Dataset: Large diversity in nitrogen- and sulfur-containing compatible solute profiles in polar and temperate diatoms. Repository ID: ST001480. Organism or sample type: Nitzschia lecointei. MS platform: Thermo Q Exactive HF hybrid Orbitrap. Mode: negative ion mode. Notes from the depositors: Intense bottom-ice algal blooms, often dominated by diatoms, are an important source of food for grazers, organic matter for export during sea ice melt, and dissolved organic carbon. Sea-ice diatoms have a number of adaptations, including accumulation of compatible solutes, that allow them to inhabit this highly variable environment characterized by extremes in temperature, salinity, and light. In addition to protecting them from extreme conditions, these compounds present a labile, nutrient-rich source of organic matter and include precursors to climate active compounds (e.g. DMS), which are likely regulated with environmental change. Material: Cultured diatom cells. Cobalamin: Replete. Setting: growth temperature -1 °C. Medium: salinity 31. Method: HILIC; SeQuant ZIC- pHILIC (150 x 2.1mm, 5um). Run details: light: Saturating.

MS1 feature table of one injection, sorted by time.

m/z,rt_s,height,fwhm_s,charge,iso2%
160.051,861,1.4e5,14,-,-
184.062,861,1.2e5,17,-,-
818.264,861,1.2e5,10,-,-
138.019,861,8.4e4,15,-,-
119.024,863,1.4e5,9,-,-
183.067,863,1.1e5,10,-,-
213.074,864,2.3e5,13,-,-
313.005,864,1.7e5,30,-,-
175.024,865,5.5e5,11,-,-
209.009,865,5.0e5,15,-,-
165.019,865,3.4e5,36,-,-
61.036,866,2.7e5,7,-,-
61.005,866,2.6e5,16,-,-
309.857,866,2.0e5,24,-,-
64.000,866,1.6e5,6,-,-
171.012,866,1.4e5,13,-,-
308.856,866,1.1e5,12,-,-
237.125,867,1.2e5,12,-,-
60.869,868,5.1e5,20,-,-
61.115,868,4.9e5,10,-,-
330.842,868,1.0e5,7,-,-
146.072,869,2.7e5,6,-,-
114.935,869,2.1e5,18,-,-
101.060,871,1.3e5,10,-,-
284.268,871,1.2e5,14,-,-
312.856,872,3.2e5,7,-,-
61.017,872,2.6e5,15,-,-
214.081,872,2.3e5,7,-,-
249.970,872,1.7e5,157,-,-
254.857,872,1.4e5,27,-,-
173.046,873,2.3e5,12,-,-
173.083,873,1.7e5,36,-,-
358.841,873,1.1e5,6,-,-
115.039,874,1.1e5,7,-,-
228.089,874,1.1e5,7,-,-
82.029,874,5.9e5,13,-,-
60.979,874,5.5e5,4,-,-
149.046,874,2.6e5,12,-,-
237.871,874,1.8e5,40,-,-
114.935,874,1.7e5,44,-,-
310.855,874,1.7e5,32,-,-
236.871,874,1.5e5,20,-,-
76.987,874,1.1e5,7,-,-
121.051,875,6.4e5,8,-,-
150.066,875,6.1e5,7,-,-
118.040,875,6.0e5,15,-,-
130.040,875,5.6e5,12,-,-
66.009,875,5.1e5,10,-,-
157.051,875,5.0e5,10,-,-
82.040,875,4.7e5,11,-,-
65.997,875,4.6e5,11,-,-
107.024,875,4.3e5,7,-,-
95.024,875,4.1e5,8,-,-
124.051,875,3.7e5,6,-,-
147.067,875,3.6e5,8,-,-
144.056,875,2.6e5,17,-,-
121.040,875,2.6e5,20,-,-
93.008,875,2.5e5,12,-,-
111.019,875,2.2e5,9,-,-
108.019,875,2.2e5,10,-,-
69.008,875,2.0e5,8,-,-
238.870,875,2.0e5,17,-,-
202.073,875,2.0e5,15,-,-
166.062,875,2.0e5,5,-,-
216.089,875,1.9e5,12,-,-
161.046,875,1.9e5,12,-,-
161.083,875,1.7e5,6,-,-
134.071,875,1.6e5,5,-,-
174.078,875,1.4e5,8,-,-
139.050,875,1.3e5,13,-,-
165.078,875,1.3e5,15,-,-
201.078,875,1.2e5,5,-,-
96.056,875,1.2e5,7,-,-
115.003,875,7.6e4,4,-,-
61.115,876,5.7e5,7,-,-
60.974,876,1.8e5,6,-,-
119.024,876,1.8e5,24,-,-
185.083,876,1.3e5,15,-,-
60.869,877,5.2e5,14,-,-
171.067,877,4.9e5,10,-,-
240.871,877,3.2e5,18,-,-
117.018,877,2.8e5,16,-,-
172.062,877,2.8e5,10,-,-
177.078,877,2.5e5,12,-,-
191.093,877,1.5e5,8,-,-
174.067,877,1.3e5,17,-,-
134.035,878,6.0e5,9,-,-
60.957,878,3.1e5,11,-,-
234.872,878,1.6e5,30,-,-
100.039,878,1.5e5,11,-,-
183.067,878,1.4e5,9,-,-
156.056,878,1.3e5,12,-,-
147.030,878,1.1e5,8,-,-
115.075,878,1.1e5,11,-,-
98.963,879,6.5e5,5,-,-
174.937,879,6.2e5,5,-,-
99.925,879,4.7e5,8,-,-
79.956,879,4.4e5,5,-,-
141.001,880,1.4e5,92,-,-
112.998,880,1.2e5,24,-,-
61.036,881,2.6e5,23,-,-
239.871,881,1.2e5,14,-,-
386.034,882,3.7e5,12,-,-
112.985,883,1.1e5,17,-,-
313.004,886,1.3e5,9,-,-
133.013,887,2.9e5,18,-,-
91.021,889,1.2e5,7,-,-
110.035,890,4.2e5,4,-,-
99.019,890,2.8e5,7,-,-
61.004,890,2.1e5,19,-,-
113.035,890,2.1e5,23,-,-
190.073,890,2.0e5,16,-,-
60.973,890,1.8e5,6,-,-
132.029,890,1.3e5,27,-,-
164.046,890,1.3e5,19,-,-
100.039,890,1.2e5,10,-,-
227.480,891,2.0e5,24,-,-
149.046,892,2.3e5,11,-,-
133.040,892,2.0e5,13,-,-
160.051,892,2.0e5,29,-,-
116.024,892,1.9e5,31,-,-
201.078,892,1.7e5,21,-,-
96.056,892,1.7e5,15,-,-
216.089,892,1.4e5,10,-,-
185.083,892,1.4e5,8,-,-
237.125,892,1.4e5,22,-,-
142.040,892,1.0e5,13,-,-
157.051,893,4.7e5,10,-,-
173.046,893,1.7e5,22,-,-
184.062,893,1.5e5,22,-,-
115.003,893,1.2e5,10,-,-
61.017,895,2.7e5,32,-,-
101.060,895,1.3e5,23,-,-
158.934,896,3.8e5,70,-,-
61.027,896,3.1e5,39,-,-
96.968,896,1.6e5,61,-,-
115.075,896,1.3e5,15,-,-
158.072,896,7.9e4,7,-,-
60.967,897,3.5e5,9,-,-
313.005,897,1.6e5,22,-,-
143.107,897,1.4e5,70,-,-
260.874,899,1.8e5,64,-,-
61.998,900,2.8e5,13,-,-
195.905,900,1.4e5,18,-,-
66.009,901,6.2e5,9,-,-
90.009,901,5.6e5,5,-,-
108.019,901,4.0e5,14,-,-
93.008,901,3.3e5,19,-,-
258.882,901,2.1e5,30,-,-
171.012,901,1.9e5,51,-,-
125.035,902,2.6e5,8,-,-
128.034,902,1.9e5,20,-,-
154.947,902,1.6e5,52,-,-
87.019,902,1.5e5,21,-,-
115.003,902,1.2e5,12,-,-
210.078,902,1.2e5,17,-,-
107.037,902,1.1e5,9,-,-
138.019,902,1.0e5,19,-,-
129.091,902,8.4e4,4,-,-
166.054,903,2.0e5,104,-,-
116.933,903,1.3e5,8,-,-
91.021,903,1.1e5,10,-,-
113.035,903,9.8e4,9,-,-
119.024,904,1.1e5,5,-,-
89.023,904,8.9e4,15,-,-
99.925,905,1.8e5,12,-,-
87.044,905,1.8e5,11,-,-
105.935,905,1.5e5,11,-,-
80.011,905,1.4e5,18,-,-
60.974,907,1.7e5,11,-,-
324.854,908,1.2e5,12,-,-
213.074,909,2.1e5,11,-,-
61.006,911,2.1e5,10,-,-
115.039,911,1.8e5,36,-,-
172.957,912,3.4e5,57,-,-
152.046,912,1.8e5,9,-,-
140.046,912,1.8e5,13,-,-
72.008,912,1.6e5,14,-,-
101.060,912,1.1e5,20,-,-
61.027,915,3.0e5,18,-,-
113.035,915,1.5e5,10,-,-
195.905,916,1.5e5,14,-,-
110.024,916,9.0e4,10,-,-
60.957,917,4.0e5,11,-,-
123.901,917,1.1e5,16,-,-
116.933,917,8.5e4,6,-,-
110.035,919,4.3e5,10,-,-
192.910,919,3.1e5,50,-,-
227.478,919,1.5e5,12,-,-
205.073,919,1.1e5,8,-,-
206.163,919,9.3e4,14,-,-
111.055,920,3.5e5,9,-,-
138.030,920,1.9e5,12,-,-
108.039,920,1.7e5,9,-,-
262.908,920,1.7e5,25,-,-
157.015,921,5.5e5,424,-,-
90.009,922,5.1e5,11,-,-
160.051,922,3.3e5,12,-,-
133.040,922,3.3e5,9,-,-
117.928,922,3.0e5,42,-,-
